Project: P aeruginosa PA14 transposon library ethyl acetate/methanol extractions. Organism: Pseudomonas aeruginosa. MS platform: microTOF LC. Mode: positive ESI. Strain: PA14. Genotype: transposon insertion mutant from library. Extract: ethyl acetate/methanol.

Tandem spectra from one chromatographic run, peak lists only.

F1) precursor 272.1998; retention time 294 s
Mass|I(rel)
146.061|5
155.073|6
156.083|5
159.071|35
160.066|9
168.083|6
170.056|6
172.084|15
175.064|5
177.059|5
184.073|23
185.078|30
186.083|6
187.086|7
199.095|8
244.182|7
270.181|66
272.202|100

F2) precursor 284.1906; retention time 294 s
Mass|I(rel)
79.045|5
130.066|6
132.050|4
144.083|5
145.057|4
146.057|19
147.067|8
154.067|5
158.061|12
159.068|25
160.077|6
161.043|7
162.044|6
172.075|26
173.086|7
174.052|11
175.060|44
176.059|4
184.075|13
185.082|12
186.053|100
187.058|12
188.063|18
189.088|6
198.089|4
199.069|6
200.068|8
201.074|5
202.086|23
212.062|5
214.086|11
215.173|4
226.070|4

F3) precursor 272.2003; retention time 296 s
Mass|I(rel)
116.057|5
159.063|20
160.071|16
169.084|7
170.097|7
171.989|5
172.074|6
175.060|29
184.073|22
185.089|16
186.084|18
200.067|10
270.193|23
272.200|100

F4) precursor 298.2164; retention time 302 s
Mass|I(rel)
130.058|3
145.026|4
146.064|4
156.083|4
158.064|4
159.070|37
168.083|7
172.078|32
173.081|7
175.063|6
177.033|7
183.099|4
184.075|17
184.146|3
185.081|9
186.057|3
186.114|5
189.070|5
198.087|3
199.104|3
200.097|5
210.092|6
211.106|3
212.103|5
214.118|5
254.157|4
296.206|5
298.215|100

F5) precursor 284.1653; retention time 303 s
Mass|I(rel)
115.056|3
146.059|17
147.065|4
154.067|3
156.091|3
158.058|10
159.067|3
160.082|5
162.056|3
170.058|4
172.073|3
174.054|11
175.060|42
176.076|3
184.078|9
185.088|4
186.055|100
187.059|6
188.070|16
189.083|3
195.104|3
198.098|6
200.073|11
201.072|5
202.087|14
202.155|2
211.088|4
212.071|4
214.090|2
225.112|3
226.098|4
230.161|3
258.177|3

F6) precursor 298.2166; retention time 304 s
Mass|I(rel)
93.064|3
146.060|4
147.059|4
158.056|2
159.070|26
160.075|10
168.091|2
169.076|6
172.073|33
173.082|7
174.060|4
176.076|4
182.089|3
183.070|13
184.074|33
184.206|2
185.084|18
186.089|13
186.824|2
187.095|2
196.079|7
197.130|3
198.089|4
200.112|2
210.094|3
211.097|3
225.112|3
228.129|4
256.970|3
296.203|6
298.217|100

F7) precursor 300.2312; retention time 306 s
Mass|I(rel)
105.042|2
111.966|2
130.065|2
132.079|2
144.052|2
158.048|2
159.068|33
160.067|8
168.081|9
168.811|2
172.076|18
173.081|5
174.085|2
184.075|22
185.081|9
186.091|9
198.107|2
199.100|4
200.112|2
212.102|2
214.127|2
228.135|2
251.149|2
262.321|2
272.178|2
298.214|66
300.233|100

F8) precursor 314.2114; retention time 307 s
Mass|I(rel)
90.033|3
132.055|4
144.060|4
146.058|19
147.067|5
158.058|7
159.064|24
160.050|3
161.075|4
162.056|4
172.075|10
173.089|7
174.049|12
175.063|28
183.071|7
184.072|16
185.081|4
186.058|7
188.068|24
189.077|6
195.068|3
198.089|19
199.091|8
200.076|3
202.085|10
214.090|4
216.100|5
221.104|3
245.104|4
260.059|4
263.106|4
272.199|3
282.185|4
298.210|4
312.232|18
314.211|100

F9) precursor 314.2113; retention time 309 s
Mass|I(rel)
145.057|6
146.062|18
146.118|6
158.058|16
159.068|67
160.067|7
162.054|21
167.051|3
170.089|5
172.075|10
173.080|9
174.053|16
175.063|46
176.069|8
184.075|16
185.080|8
186.058|16
188.067|16
189.073|12
194.099|5
198.102|5
200.070|15
202.083|9
209.075|5
212.074|5
213.108|5
214.118|5
222.775|5
228.116|4
244.127|5
245.104|10
255.165|4
257.144|7
298.214|7
312.225|30
314.207|100

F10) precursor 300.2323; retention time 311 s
Mass|I(rel)
146.064|2
156.075|1
158.056|3
159.069|16
160.071|5
168.073|2
169.093|2
172.074|18
173.082|3
174.877|1
184.076|13
185.088|4
186.082|7
187.095|2
238.130|2
242.153|2
270.205|1
298.216|43
298.687|1
300.232|100

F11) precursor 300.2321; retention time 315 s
Mass|I(rel)
113.958|1
159.068|33
160.071|4
168.077|2
172.076|17
173.081|7
174.085|2
184.076|32
184.930|1
185.081|12
186.091|7
198.092|3
199.091|2
214.125|2
298.218|48
300.232|100

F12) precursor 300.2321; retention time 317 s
Mass|I(rel)
120.039|1
130.073|1
131.078|1
132.079|1
146.056|1
152.930|1
158.060|1
159.067|24
159.977|1
160.070|6
162.056|1
168.083|1
169.076|2
170.064|1
172.076|18
173.077|5
174.080|1
183.172|1
184.075|16
185.081|7
186.093|5
187.099|1
187.217|1
188.067|1
196.084|1
198.090|2
199.104|1
200.103|1
228.135|1
239.804|1
245.104|1
267.144|1
284.191|1
284.825|1
298.216|27
300.232|100

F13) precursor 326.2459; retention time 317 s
Mass|I(rel)
146.033|3
159.069|15
160.076|16
172.071|26
173.083|7
174.043|5
180.048|6
184.073|16
185.080|7
186.096|7
190.034|11
198.092|8
199.104|3
200.100|5
212.108|5
214.118|4
237.098|3
239.134|3
242.159|4
248.097|4
279.120|4
324.230|33
326.246|100

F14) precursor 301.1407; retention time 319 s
Mass|I(rel)
126.105|20
134.057|24
144.037|22
159.066|100
160.076|16
172.075|91
173.085|31
174.099|13
184.077|41
185.077|25
186.084|47
214.084|23
227.087|19
298.217|87
298.343|13
299.220|41

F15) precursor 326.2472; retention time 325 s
Mass|I(rel)
130.065|2
146.025|9
158.060|4
159.068|21
160.077|6
160.170|2
171.004|2
172.073|31
173.080|10
176.067|2
180.068|2
183.071|2
184.077|11
185.077|6
186.089|4
190.034|5
191.038|1
198.089|9
199.100|4
204.017|3
211.097|2
212.099|2
213.112|1
214.127|2
220.025|2
224.106|4
226.108|2
239.134|4
240.110|1
283.181|2
284.158|2
324.226|18
326.246|100

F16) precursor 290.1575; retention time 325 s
Mass|I(rel)
133.070|5
141.987|5
142.070|7
147.065|10
155.971|6
158.056|4
159.071|7
161.010|4
162.047|8
171.029|4
172.073|6
175.065|35
188.068|3
200.067|6
202.083|5
203.090|10
217.047|4
221.113|6
245.100|4
263.116|5
287.207|4
288.194|100

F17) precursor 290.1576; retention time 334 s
Mass|I(rel)
146.064|14
159.070|12
172.073|7
175.061|32
185.077|7
187.051|7
189.070|12
202.101|5
209.092|5
264.121|6
287.229|5
288.194|100

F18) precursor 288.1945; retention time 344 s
Mass|I(rel)
118.063|7
133.056|12
144.053|6
146.058|17
158.056|12
159.067|10
160.074|7
174.052|11
175.061|25
176.067|10
185.077|6
186.057|11
187.060|12
188.072|8
200.069|16
207.106|5
272.220|5
286.188|42
288.192|100

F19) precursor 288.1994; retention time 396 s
Mass|I(rel)
133.048|6
159.075|12
166.130|8
171.079|6
174.085|6
175.060|33
176.069|9
188.067|15
198.092|14
219.118|8
226.118|15
257.164|5
260.219|6
270.184|5
272.207|22
286.181|31
288.202|100

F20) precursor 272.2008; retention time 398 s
Mass|I(rel)
94.063|7
116.057|12
129.071|9
159.067|56
170.097|8
172.078|19
175.062|12
184.075|40
185.074|12
186.085|5
270.189|36
272.202|100

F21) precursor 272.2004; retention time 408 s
Mass|I(rel)
93.077|5
119.084|6
120.046|5
146.064|6
158.064|6
159.066|18
168.083|4
172.074|9
173.086|9
184.073|32
185.083|8
186.088|6
270.186|22
272.200|100

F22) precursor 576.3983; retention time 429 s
Mass|I(rel)
116.011|14
133.100|7
144.076|11
147.115|5
159.100|7
166.089|9
177.118|12
203.154|7
309.185|9
368.193|11
371.207|10
433.145|8
546.309|7
576.390|100

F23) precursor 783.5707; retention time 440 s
Mass|I(rel)
279.149|2
281.169|2
301.140|11
391.281|63
392.282|19
393.296|49
394.301|12
413.263|100
414.266|27
415.266|4

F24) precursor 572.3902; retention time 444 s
Mass|I(rel)
93.064|7
147.113|10
175.103|15
180.107|6
193.123|8
202.091|5
203.117|5
220.138|8
230.132|8
232.128|9
233.139|6
235.124|6
248.122|24
249.132|15
266.138|55
267.164|6
288.112|10
305.185|8
348.144|13
349.144|9
400.066|8
400.241|37
409.298|5
460.259|43
511.338|5
512.365|20
513.358|21
513.922|5
553.242|5
564.074|11
572.382|100

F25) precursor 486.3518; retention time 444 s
Mass|I(rel)
135.122|8
153.987|7
163.145|6
174.127|6
189.166|7
227.096|7
233.129|13
244.077|8
262.097|14
315.277|8
374.034|4
374.231|43
375.234|13
377.192|11
419.066|6
470.393|7
484.530|6
486.352|100

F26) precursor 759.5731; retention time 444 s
Mass|I(rel)
185.034|7
270.183|15
279.152|6
323.112|7
353.325|6
373.161|5
375.332|6
387.330|5
388.309|5
391.276|100
392.273|16
393.304|5
408.203|5
419.336|5
422.033|7
422.308|8
502.884|8

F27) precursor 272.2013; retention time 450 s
Mass|I(rel)
131.063|10
147.074|5
159.065|43
160.070|8
168.074|6
172.078|25
173.085|6
184.074|44
185.088|17
186.092|5
217.149|5
270.186|26
272.197|100

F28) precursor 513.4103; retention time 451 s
Mass|I(rel)
143.013|8
149.130|8
177.159|10
179.141|9
226.145|7
271.189|7
288.201|6
293.702|11
510.415|7
510.559|6
511.758|5
513.407|100

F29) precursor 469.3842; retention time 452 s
Mass|I(rel)
262.145|8
300.283|7
342.259|10
466.530|6
467.329|6
469.381|100

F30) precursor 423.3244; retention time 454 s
Mass|I(rel)
109.105|3
165.089|3
187.112|4
299.159|3
336.226|5
351.233|3
391.283|2
393.280|11
407.291|24
423.325|100

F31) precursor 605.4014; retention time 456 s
Mass|I(rel)
133.063|5
151.071|10
161.054|7
179.070|14
180.073|5
189.055|5
197.076|6
207.057|13
225.074|90
226.084|4
227.086|3
232.166|5
234.103|7
240.990|5
290.228|4
293.168|4
299.146|5
301.200|4
304.161|5
317.204|5
321.128|8
375.331|3
403.208|4
433.255|20
434.245|12
493.271|25
494.283|12
545.378|22
546.375|12
602.427|17
603.441|9
605.394|100

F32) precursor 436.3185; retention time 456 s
Mass|I(rel)
380.259|10
420.302|3
436.315|100

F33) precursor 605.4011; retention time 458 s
Mass|I(rel)
93.070|7
136.050|8
161.067|12
162.063|13
179.068|21
185.068|8
189.070|5
207.063|24
225.078|39
240.960|6
281.136|9
397.126|6
402.236|6
433.253|10
434.259|8
455.350|7
490.327|6
493.268|8
494.287|5
497.282|8
520.357|7
538.721|5
545.376|11
546.389|3
563.953|8
602.434|22
603.421|9
605.396|100

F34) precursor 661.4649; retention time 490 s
Mass|I(rel)
161.064|3
179.075|5
180.066|8
197.086|8
207.065|17
208.071|9
219.138|7
225.076|29
226.079|7
243.077|7
305.164|5
325.088|5
327.067|6
332.194|7
375.185|6
377.197|21
419.238|7
438.211|5
440.179|5
489.326|17
490.344|5
491.446|5
492.478|5
495.269|12
549.348|23
551.325|8
552.337|6
601.443|7
602.447|5
607.381|13
618.370|7
641.535|6
658.518|8
659.519|10
661.467|100

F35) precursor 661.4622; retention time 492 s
Mass|I(rel)
162.059|10
179.074|22
206.080|11
207.061|29
225.074|58
226.079|28
243.092|17
244.087|11
322.139|12
333.203|8
337.206|8
374.344|8
377.198|23
379.182|10
383.151|14
434.245|8
439.187|10
467.342|8
481.867|8
489.315|21
490.330|8
495.244|5
496.259|11
547.372|9
549.339|22
550.331|10
551.306|20
552.312|9
596.577|9
601.440|13
602.454|8
603.995|7
607.392|9
658.487|16
659.485|21
661.459|100

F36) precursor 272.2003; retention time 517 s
Mass|I(rel)
159.069|43
160.077|14
170.055|6
172.075|29
173.082|7
184.074|20
185.080|26
186.085|7
202.092|7
215.099|8
270.042|4
270.190|17
272.200|100
